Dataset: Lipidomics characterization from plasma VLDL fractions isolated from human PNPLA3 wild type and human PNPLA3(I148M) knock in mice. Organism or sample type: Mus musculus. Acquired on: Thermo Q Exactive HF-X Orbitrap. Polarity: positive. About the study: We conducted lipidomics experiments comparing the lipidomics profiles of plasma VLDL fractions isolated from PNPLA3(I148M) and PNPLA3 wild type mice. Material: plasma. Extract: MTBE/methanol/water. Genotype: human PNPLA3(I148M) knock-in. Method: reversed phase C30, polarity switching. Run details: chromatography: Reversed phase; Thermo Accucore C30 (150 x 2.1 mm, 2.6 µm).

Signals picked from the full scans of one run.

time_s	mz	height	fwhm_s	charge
1151	340.332	1.5e5	50	-
1151	248.187	1.5e5	49	-
1151	222.171	1.4e5	49	-
1151	645.666	1.1e5	10	-
1152	261.196	1.6e5	53	-
1152	295.151	1.0e5	15	-
1152	248.112	9.7e4	8	-
1153	725.688	1.1e5	5	-
1153	407.335	1.1e5	8	-
1154	814.715	1.8e5	29	-
1154	672.527	1.4e5	18	-
1154	288.922	1.4e5	14	-
1154	321.264	1.3e5	16	-
1154	301.126	1.2e5	20	-
1154	225.160	1.2e5	12	-
1154	357.152	1.1e5	8	-
1155	591.565	4.0e5	126	-
1155	669.629	1.5e5	21	-
1155	343.154	1.3e5	16	-
1155	305.157	1.3e5	8	-
1156	453.398	1.5e5	81	-
1156	549.537	1.4e5	10	-
1156	266.148	1.4e5	41	-
1156	335.978	1.3e5	10	-
1156	201.124	1.3e5	5	-
1156	660.610	1.2e5	16	-
1157	281.234	1.4e5	12	-
1157	499.404	1.3e5	4	-
1157	312.202	1.2e5	5	-
1158	213.171	1.9e5	367	-
1158	875.757	1.3e5	7	-
1158	801.495	1.3e5	8	-
1158	337.138	1.2e5	21	-
1159	343.246	1.5e5	24	-
1159	444.324	1.4e5	26	-
1159	294.228	1.2e5	18	-
1160	647.628	1.8e5	68	-
1160	277.202	1.6e5	45	-
1160	293.197	1.4e5	20	-
1161	327.178	1.9e5	255	-
1161	261.243	1.4e5	53	-
1161	659.515	1.2e5	14	-
1161	225.207	1.1e5	8	-
1162	221.176	1.9e5	454	-
1162	313.198	1.7e5	116	-
1162	531.525	1.6e5	74	-
1162	229.105	1.6e5	18	-
1162	620.599	1.4e5	11	-
1162	333.240	1.4e5	10	-
1162	217.120	1.3e5	12	-
1162	275.147	1.2e5	11	-
1162	212.176	1.1e5	6	-
1163	378.321	1.6e5	31	-
1163	335.219	1.6e5	22	-
1163	263.187	1.5e5	30	-
1163	293.209	1.5e5	23	-
1163	295.224	1.3e5	25	-
1163	279.158	1.3e5	40	-
1163	265.004	1.3e5	6	-
1163	329.157	1.2e5	15	-
1163	282.192	1.1e5	11	-
1163	243.182	1.1e5	7	-
1164	224.945	1.4e5	17	-
1164	740.702	1.3e5	14	-
1164	301.126	1.1e5	7	-
1164	283.070	1.6e5	45	-
1165	278.160	1.4e5	51	-
1166	743.678	1.4e5	10	-
1167	325.162	2.4e5	474	-
1167	325.198	1.9e5	295	-
1167	281.160	1.6e5	12	-
1167	341.112	1.5e5	30	-
1167	262.113	1.4e5	41	-
1167	297.204	1.3e5	13	-
1167	286.238	1.3e5	12	-
1167	242.125	1.2e5	6	-
1168	561.573	4.1e5	129	-
1168	744.674	2.0e5	64	-
1168	634.634	1.4e5	7	-
1168	535.503	1.2e5	8	-
1168	875.756	1.1e5	4	-
1169	321.265	1.5e5	5	-
1169	407.335	1.4e5	11	-
1170	408.333	1.7e5	55	-
1170	338.108	1.5e5	57	-
1170	240.190	1.4e5	40	-
1170	305.158	1.4e5	16	-
1170	210.099	1.2e5	19	-
1170	251.126	1.1e5	7	-
1170	353.230	1.0e5	14	-
1171	344.176	3.3e5	240	-
1171	413.324	1.3e5	16	-
1171	577.568	1.2e5	12	-
1171	251.223	1.1e5	8	-
1171	258.156	1.4e5	41	-
1171	688.522	1.3e5	19	-
1171	335.978	1.2e5	8	-
1172	279.144	1.2e5	9	-
1173	633.631	2.4e5	140	-
1173	562.576	1.9e5	119	-
